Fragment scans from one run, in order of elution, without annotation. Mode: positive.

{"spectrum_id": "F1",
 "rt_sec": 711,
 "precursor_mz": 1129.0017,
 "peak_mz": [226.950, 430.917, 463.410, 466.534, 467.407, 467.538, 468.498, 468.544, 685.437, 1128.985],
 "RelativeIntensity": [0.091, 0.049, 0.052, 1.000, 0.045, 0.324, 0.041, 0.075, 0.109, 0.116]}

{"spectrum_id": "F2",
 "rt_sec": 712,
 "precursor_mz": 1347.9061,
 "peak_mz": [363.016, 431.026, 432.017, 499.024, 507.258, 685.605, 686.608, 687.607, 709.032, 726.651],
 "RelativeIntensity": [0.026, 0.031, 0.021, 0.027, 0.021, 1.000, 0.495, 0.082, 0.026, 0.025]}

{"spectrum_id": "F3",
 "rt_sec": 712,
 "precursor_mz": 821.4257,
 "peak_mz": [227.007, 234.140, 319.354, 409.350, 553.594, 685.605, 685.686, 686.608, 687.612, 753.594],
 "RelativeIntensity": [0.122, 0.057, 0.056, 0.061, 0.060, 1.000, 0.073, 0.535, 0.172, 0.059]}

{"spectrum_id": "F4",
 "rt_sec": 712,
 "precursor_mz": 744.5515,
 "peak_mz": [233.140, 251.154, 262.212, 269.169, 270.169, 495.401, 515.468, 685.607, 687.652, 742.699],
 "RelativeIntensity": [0.275, 1.000, 0.246, 0.695, 0.249, 0.518, 0.260, 0.414, 0.308, 0.290]}

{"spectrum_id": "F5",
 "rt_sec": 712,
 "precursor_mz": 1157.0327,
 "peak_mz": [227.008, 295.011, 363.009, 494.687, 495.689, 496.694, 499.027, 685.606, 686.608, 687.606],
 "RelativeIntensity": [0.074, 0.040, 0.062, 1.000, 0.251, 0.069, 0.106, 0.084, 0.119, 0.040]}

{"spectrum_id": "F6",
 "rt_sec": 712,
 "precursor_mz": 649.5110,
 "peak_mz": [149.132, 159.005, 235.190, 236.195, 249.212, 319.304, 475.531, 519.485, 547.536, 647.608],
 "RelativeIntensity": [0.124, 0.167, 0.281, 0.131, 0.132, 0.209, 0.166, 0.158, 0.198, 1.000]}

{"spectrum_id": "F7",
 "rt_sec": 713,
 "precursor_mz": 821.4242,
 "peak_mz": [159.002, 161.149, 227.006, 477.435, 488.453, 557.599, 685.606, 686.609, 687.626, 753.618],
 "RelativeIntensity": [0.117, 0.112, 0.306, 0.075, 0.071, 0.069, 1.000, 0.393, 0.135, 0.074]}

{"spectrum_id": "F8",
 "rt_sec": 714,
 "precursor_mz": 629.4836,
 "peak_mz": [158.999, 227.004, 227.045, 295.008, 317.294, 332.313, 431.024, 559.526, 626.631, 627.630],
 "RelativeIntensity": [0.670, 0.800, 0.788, 0.694, 0.941, 0.588, 0.565, 0.600, 1.000, 0.929]}

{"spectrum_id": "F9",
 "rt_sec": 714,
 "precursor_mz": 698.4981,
 "peak_mz": [159.004, 227.008, 363.015, 431.019, 499.026, 567.026, 630.631, 664.626, 685.595, 695.640],
 "RelativeIntensity": [0.212, 1.000, 0.328, 0.421, 0.186, 0.197, 0.121, 0.205, 0.123, 0.132]}

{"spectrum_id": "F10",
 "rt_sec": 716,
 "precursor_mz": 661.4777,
 "peak_mz": [363.104, 437.424, 439.411, 495.504, 549.602, 550.607, 551.594, 607.682, 658.682, 659.920],
 "RelativeIntensity": [0.331, 0.491, 0.370, 0.648, 1.000, 0.678, 0.364, 0.597, 0.326, 0.346]}

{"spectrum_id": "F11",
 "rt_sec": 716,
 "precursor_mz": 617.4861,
 "peak_mz": [179.154, 198.078, 227.063, 244.063, 294.319, 303.339, 614.747, 614.811, 615.758, 615.876],
 "RelativeIntensity": [0.682, 0.481, 0.961, 0.643, 0.411, 0.411, 0.457, 0.442, 1.000, 0.566]}

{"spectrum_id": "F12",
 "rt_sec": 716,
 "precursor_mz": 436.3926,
 "peak_mz": [97.116, 197.171, 252.989, 253.027, 302.366, 321.020, 348.272, 371.341, 389.036, 434.496],
 "RelativeIntensity": [0.687, 0.506, 0.434, 0.482, 0.518, 0.590, 0.506, 1.000, 0.566, 0.518]}

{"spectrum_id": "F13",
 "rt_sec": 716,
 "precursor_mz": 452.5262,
 "peak_mz": [181.068, 215.091, 227.074, 317.394, 320.208, 363.097, 371.333, 431.492],
 "RelativeIntensity": [0.868, 0.660, 0.717, 1.000, 0.849, 0.773, 0.792, 0.773]}

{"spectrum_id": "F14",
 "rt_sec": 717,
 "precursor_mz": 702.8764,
 "peak_mz": [159.000, 227.005, 228.007, 363.017, 431.016, 495.379, 567.018, 591.531, 663.605, 699.661],
 "RelativeIntensity": [0.421, 0.754, 0.111, 0.270, 1.000, 0.195, 0.140, 0.237, 0.114, 0.133]}

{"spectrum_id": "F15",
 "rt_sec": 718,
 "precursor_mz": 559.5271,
 "peak_mz": [219.193, 352.977, 353.989, 420.977, 449.292, 457.426, 493.497, 545.615, 555.992, 557.582],
 "RelativeIntensity": [0.889, 0.730, 0.873, 0.714, 0.841, 0.825, 0.778, 0.793, 1.000, 0.857]}

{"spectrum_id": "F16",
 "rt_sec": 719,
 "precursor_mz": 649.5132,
 "peak_mz": [149.130, 235.189, 236.193, 304.347, 319.301, 320.309, 379.344, 475.526, 547.521, 647.607],
 "RelativeIntensity": [0.210, 1.000, 0.148, 0.232, 0.161, 0.202, 0.133, 0.123, 0.145, 0.321]}

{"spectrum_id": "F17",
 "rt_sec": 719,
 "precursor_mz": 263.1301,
 "peak_mz": [169.904, 192.025, 219.909, 225.162, 235.151, 240.904, 242.935, 243.117, 252.932, 261.195],
 "RelativeIntensity": [0.106, 0.100, 0.062, 0.100, 0.124, 0.100, 0.088, 0.103, 0.108, 1.000]}

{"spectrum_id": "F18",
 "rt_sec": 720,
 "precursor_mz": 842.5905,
 "peak_mz": [227.008, 300.236, 346.253, 431.020, 567.030, 610.568, 703.038, 722.715, 730.626, 782.748],
 "RelativeIntensity": [1.000, 0.309, 0.570, 0.363, 0.298, 0.265, 0.363, 0.303, 0.267, 0.363]}

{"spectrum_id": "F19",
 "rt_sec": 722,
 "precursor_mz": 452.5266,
 "peak_mz": [135.121, 158.965, 214.250, 226.943, 228.261, 245.951, 362.043, 413.283, 449.396, 450.395],
 "RelativeIntensity": [0.576, 0.533, 0.446, 0.554, 0.457, 0.446, 0.446, 0.663, 0.761, 1.000]}

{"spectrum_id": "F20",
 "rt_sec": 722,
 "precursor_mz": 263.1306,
 "peak_mz": [146.944, 151.952, 180.984, 219.088, 229.848, 234.094, 239.845, 260.948, 261.078, 261.130],
 "RelativeIntensity": [0.081, 0.073, 0.071, 0.079, 0.095, 0.073, 0.073, 0.104, 0.075, 1.000]}

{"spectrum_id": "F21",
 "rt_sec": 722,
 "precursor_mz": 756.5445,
 "peak_mz": [226.953, 320.151, 499.009, 685.435, 686.444, 711.378, 712.380, 713.380, 754.414, 756.534],
 "RelativeIntensity": [0.172, 0.148, 0.093, 0.137, 0.233, 0.259, 0.299, 0.094, 0.102, 1.000]}

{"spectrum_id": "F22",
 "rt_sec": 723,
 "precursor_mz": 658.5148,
 "peak_mz": [207.065, 225.075, 377.195, 434.258, 489.322, 546.376, 549.340, 601.442, 602.442, 656.490],
 "RelativeIntensity": [0.307, 1.000, 0.141, 0.203, 0.291, 0.333, 0.342, 0.376, 0.182, 0.181]}

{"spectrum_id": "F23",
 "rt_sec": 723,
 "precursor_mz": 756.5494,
 "peak_mz": [256.134, 274.143, 320.152, 321.153, 472.264, 473.279, 584.394, 644.411, 711.382, 756.540],
 "RelativeIntensity": [0.155, 0.102, 0.172, 0.119, 0.147, 0.127, 0.172, 0.107, 0.178, 1.000]}

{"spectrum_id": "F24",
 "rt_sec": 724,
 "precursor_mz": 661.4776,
 "peak_mz": [207.066, 225.077, 377.195, 434.250, 489.316, 546.376, 601.447, 602.439, 658.502, 659.504],
 "RelativeIntensity": [0.299, 0.806, 0.173, 0.193, 0.333, 0.210, 0.333, 0.183, 1.000, 0.895]}

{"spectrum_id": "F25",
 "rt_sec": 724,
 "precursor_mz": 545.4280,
 "peak_mz": [105.068, 135.054, 158.957, 268.301, 280.295, 282.321, 503.522, 542.135, 543.119, 543.387],
 "RelativeIntensity": [0.485, 0.649, 0.515, 0.577, 0.608, 0.557, 0.557, 0.598, 0.711, 1.000]}

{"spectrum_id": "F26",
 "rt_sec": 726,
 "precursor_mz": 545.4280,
 "peak_mz": [226.954, 252.269, 252.876, 270.970, 474.920, 501.007, 506.357, 543.116, 543.529, 543.563],
 "RelativeIntensity": [0.743, 0.757, 0.714, 0.786, 0.657, 0.729, 0.686, 1.000, 0.800, 0.886]}

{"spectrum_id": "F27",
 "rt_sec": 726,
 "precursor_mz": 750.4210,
 "peak_mz": [251.090, 685.434, 709.382, 710.382, 711.378, 746.850, 747.506, 747.849, 748.527, 748.859],
 "RelativeIntensity": [0.153, 0.171, 1.000, 0.822, 0.512, 0.320, 0.216, 0.300, 0.243, 0.137]}

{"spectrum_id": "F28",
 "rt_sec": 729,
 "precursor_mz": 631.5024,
 "peak_mz": [158.963, 221.112, 226.952, 362.925, 363.926, 430.909, 498.894, 629.369, 629.470, 629.584],
 "RelativeIntensity": [0.817, 0.172, 1.000, 0.793, 0.202, 0.747, 0.188, 0.825, 0.164, 0.172]}

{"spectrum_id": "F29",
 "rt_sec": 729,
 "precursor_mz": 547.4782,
 "peak_mz": [267.786, 363.255, 366.238, 366.901, 481.253, 506.537, 545.178, 545.361, 545.416, 545.549],
 "RelativeIntensity": [0.198, 0.202, 0.202, 0.194, 0.293, 0.202, 0.215, 0.855, 1.000, 0.198]}

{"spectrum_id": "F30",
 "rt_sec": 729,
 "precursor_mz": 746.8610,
 "peak_mz": [214.152, 226.954, 251.089, 251.129, 308.147, 709.376, 710.378, 711.380, 743.555, 744.537],
 "RelativeIntensity": [0.080, 0.181, 0.118, 0.111, 0.089, 1.000, 0.416, 0.229, 0.098, 0.142]}

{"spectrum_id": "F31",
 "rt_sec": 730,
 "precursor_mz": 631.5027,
 "peak_mz": [158.963, 193.085, 226.950, 362.925, 430.913, 493.132, 498.901, 628.427, 629.369, 629.473],
 "RelativeIntensity": [0.442, 0.165, 0.795, 0.844, 1.000, 0.173, 0.331, 0.226, 0.346, 0.489]}

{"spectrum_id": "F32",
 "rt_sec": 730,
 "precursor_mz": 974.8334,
 "peak_mz": [158.966, 226.950, 362.926, 430.909, 467.533, 494.562, 702.861, 770.832, 838.834, 971.666],
 "RelativeIntensity": [0.217, 1.000, 0.486, 0.312, 0.224, 0.210, 0.291, 0.208, 0.219, 0.245]}

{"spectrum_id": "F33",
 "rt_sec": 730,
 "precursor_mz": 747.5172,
 "peak_mz": [226.948, 251.090, 269.108, 495.556, 709.378, 710.377, 711.370, 744.538, 744.648, 745.546],
 "RelativeIntensity": [0.110, 0.125, 0.110, 0.098, 1.000, 0.472, 0.316, 0.147, 0.110, 0.122]}

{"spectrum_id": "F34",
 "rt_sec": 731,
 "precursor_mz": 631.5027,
 "peak_mz": [158.963, 221.111, 226.951, 319.221, 362.926, 377.264, 430.912, 498.899, 629.372, 629.473],
 "RelativeIntensity": [0.324, 0.143, 1.000, 0.090, 0.664, 0.101, 0.702, 0.255, 0.201, 0.284]}

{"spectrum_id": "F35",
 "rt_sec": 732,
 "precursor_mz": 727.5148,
 "peak_mz": [661.472, 685.432, 686.436, 687.438, 688.443],
 "RelativeIntensity": [0.011, 1.000, 0.383, 0.131, 0.024]}

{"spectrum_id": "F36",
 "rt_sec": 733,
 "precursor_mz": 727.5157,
 "peak_mz": [226.954, 685.434, 685.545, 686.436, 687.438, 688.440, 703.439, 724.610, 725.447, 725.771],
 "RelativeIntensity": [0.021, 1.000, 0.015, 0.560, 0.133, 0.020, 0.016, 0.012, 0.012, 0.013]}

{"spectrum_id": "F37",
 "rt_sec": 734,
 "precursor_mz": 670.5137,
 "peak_mz": [158.963, 226.951, 255.131, 257.117, 362.927, 363.932, 430.906, 446.252, 558.379, 668.610],
 "RelativeIntensity": [0.444, 1.000, 0.344, 0.340, 0.755, 0.340, 0.357, 0.897, 0.942, 0.295]}

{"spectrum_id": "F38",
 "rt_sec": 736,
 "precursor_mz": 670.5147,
 "peak_mz": [158.966, 226.952, 311.292, 359.216, 428.233, 446.250, 447.255, 558.376, 559.382, 668.624],
 "RelativeIntensity": [0.152, 0.504, 0.140, 0.283, 0.215, 0.287, 0.160, 1.000, 0.370, 0.194]}

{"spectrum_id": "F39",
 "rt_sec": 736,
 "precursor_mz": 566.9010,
 "peak_mz": [120.117, 158.964, 199.061, 226.951, 294.937, 362.927, 363.926, 430.915, 520.584, 564.608],
 "RelativeIntensity": [0.118, 0.589, 0.350, 1.000, 0.273, 0.867, 0.172, 0.347, 0.118, 0.170]}

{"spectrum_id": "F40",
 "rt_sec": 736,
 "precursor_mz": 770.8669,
 "peak_mz": [158.963, 226.951, 362.925, 430.912, 498.902, 566.887, 567.890, 633.506, 634.880, 767.509],
 "RelativeIntensity": [0.231, 1.000, 0.310, 0.554, 0.504, 0.197, 0.092, 0.093, 0.253, 0.104]}

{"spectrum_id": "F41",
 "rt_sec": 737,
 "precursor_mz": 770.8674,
 "peak_mz": [158.964, 226.952, 362.928, 430.914, 498.904, 566.888, 633.502, 634.506, 634.883, 706.635],
 "RelativeIntensity": [0.265, 1.000, 0.272, 0.312, 0.411, 0.261, 0.132, 0.114, 0.250, 0.116]}

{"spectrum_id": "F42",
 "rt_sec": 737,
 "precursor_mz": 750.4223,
 "peak_mz": [251.090, 685.429, 693.333, 709.383, 710.382, 711.383, 712.385, 746.844, 747.847, 748.530],
 "RelativeIntensity": [0.093, 0.139, 0.084, 1.000, 0.460, 0.430, 0.196, 0.208, 0.170, 0.114]}

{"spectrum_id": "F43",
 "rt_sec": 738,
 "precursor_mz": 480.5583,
 "peak_mz": [109.100, 226.947, 257.267, 282.281, 298.971, 347.300, 440.160, 477.299, 478.417, 478.542],
 "RelativeIntensity": [0.764, 0.873, 0.600, 0.673, 0.927, 0.654, 1.000, 0.891, 0.582, 0.636]}

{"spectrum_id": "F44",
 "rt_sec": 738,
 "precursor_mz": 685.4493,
 "peak_mz": [226.951, 243.182, 329.181, 362.930, 493.567, 618.397, 621.511, 683.433, 683.476, 683.611],
 "RelativeIntensity": [0.669, 0.315, 0.331, 0.466, 0.371, 0.348, 0.371, 1.000, 0.326, 0.359]}

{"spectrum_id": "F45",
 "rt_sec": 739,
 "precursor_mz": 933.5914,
 "peak_mz": [226.950, 479.241, 498.910, 591.267, 592.268, 845.565, 846.568, 847.570, 848.577, 883.545],
 "RelativeIntensity": [0.736, 0.415, 0.467, 1.000, 0.272, 0.333, 0.951, 0.602, 0.317, 0.346]}

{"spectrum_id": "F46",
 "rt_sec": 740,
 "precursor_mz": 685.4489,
 "peak_mz": [108.940, 158.965, 226.951, 242.931, 259.171, 268.149, 362.928, 541.432, 617.484, 683.428],
 "RelativeIntensity": [0.391, 1.000, 0.464, 0.464, 0.384, 0.420, 0.486, 0.413, 0.478, 0.906]}

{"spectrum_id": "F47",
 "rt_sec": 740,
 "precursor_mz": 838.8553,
 "peak_mz": [158.963, 226.953, 294.943, 346.162, 362.925, 430.913, 566.891, 634.875, 702.865, 770.848],
 "RelativeIntensity": [0.133, 1.000, 0.111, 0.102, 0.244, 0.228, 0.312, 0.145, 0.375, 0.133]}

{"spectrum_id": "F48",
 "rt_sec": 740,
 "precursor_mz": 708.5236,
 "peak_mz": [226.954, 466.537, 495.267, 496.272, 551.323, 607.389, 663.451, 664.455, 705.523, 706.505],
 "RelativeIntensity": [0.230, 0.148, 1.000, 0.253, 0.274, 0.210, 0.568, 0.245, 0.210, 0.175]}

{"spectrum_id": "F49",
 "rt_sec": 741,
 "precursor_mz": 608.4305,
 "peak_mz": [207.103, 235.124, 282.316, 468.728, 520.579, 590.068, 605.471, 605.511, 606.490, 606.650],
 "RelativeIntensity": [0.359, 0.535, 1.000, 0.359, 0.352, 0.366, 0.979, 0.514, 0.521, 0.655]}

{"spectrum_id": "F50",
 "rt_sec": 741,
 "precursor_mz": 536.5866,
 "peak_mz": [155.068, 207.140, 212.077, 255.297, 271.132, 422.251, 467.179, 533.330, 534.568, 536.580],
 "RelativeIntensity": [0.126, 0.108, 0.093, 0.091, 0.102, 0.097, 0.095, 0.093, 0.172, 1.000]}

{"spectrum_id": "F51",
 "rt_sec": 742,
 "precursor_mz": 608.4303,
 "peak_mz": [226.804, 282.320, 284.296, 309.217, 592.494, 605.468, 606.497, 606.627, 606.666, 608.424],
 "RelativeIntensity": [0.121, 0.200, 0.200, 0.121, 0.119, 0.179, 0.179, 0.143, 0.191, 1.000]}

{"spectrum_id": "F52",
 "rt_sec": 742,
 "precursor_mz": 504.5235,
 "peak_mz": [216.130, 255.991, 427.300, 439.147, 449.123, 463.265, 482.029, 501.375, 501.525, 502.319],
 "RelativeIntensity": [0.800, 0.850, 0.734, 0.817, 0.933, 0.833, 0.734, 0.833, 1.000, 0.750]}

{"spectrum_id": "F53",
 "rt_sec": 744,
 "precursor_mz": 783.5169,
 "peak_mz": [403.249, 404.248, 439.287, 445.119, 515.882, 563.222, 601.367, 779.508, 781.521, 781.619],
 "RelativeIntensity": [0.642, 0.874, 0.611, 0.632, 0.874, 0.726, 0.905, 1.000, 1.000, 0.663]}

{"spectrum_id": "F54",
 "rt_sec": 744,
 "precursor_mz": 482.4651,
 "peak_mz": [103.043, 209.114, 270.318, 285.293, 307.224, 370.333, 372.167, 415.287, 436.534, 480.549],
 "RelativeIntensity": [0.151, 0.084, 0.082, 0.084, 0.095, 0.160, 0.080, 0.088, 0.082, 1.000]}

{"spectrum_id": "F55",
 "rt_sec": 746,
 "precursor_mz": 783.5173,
 "peak_mz": [122.098, 158.965, 226.950, 434.894, 447.908, 601.369, 719.847, 780.507, 781.548, 781.612],
 "RelativeIntensity": [0.711, 0.645, 0.769, 0.521, 0.479, 0.959, 0.603, 0.645, 0.909, 1.000]}

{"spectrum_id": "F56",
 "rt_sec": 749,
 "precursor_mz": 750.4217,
 "peak_mz": [137.105, 226.950, 456.840, 611.272, 709.380, 710.381, 711.379, 712.378, 746.836, 747.844],
 "RelativeIntensity": [0.120, 0.144, 0.120, 0.135, 1.000, 0.717, 0.571, 0.307, 0.469, 0.203]}

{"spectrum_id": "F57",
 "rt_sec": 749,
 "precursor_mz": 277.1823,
 "peak_mz": [193.976, 214.952, 226.182, 228.092, 229.977, 240.888, 257.076, 259.115, 275.108, 275.142],
 "RelativeIntensity": [0.581, 0.605, 0.593, 0.512, 0.500, 0.500, 0.558, 0.547, 1.000, 0.907]}

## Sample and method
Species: Cyanobacteria
Instrument: maXis
Preparation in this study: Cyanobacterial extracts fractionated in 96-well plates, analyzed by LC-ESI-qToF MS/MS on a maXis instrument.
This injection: method: LC-ESI-qToF MS/MS, maXis
Project: Cyanobacteria
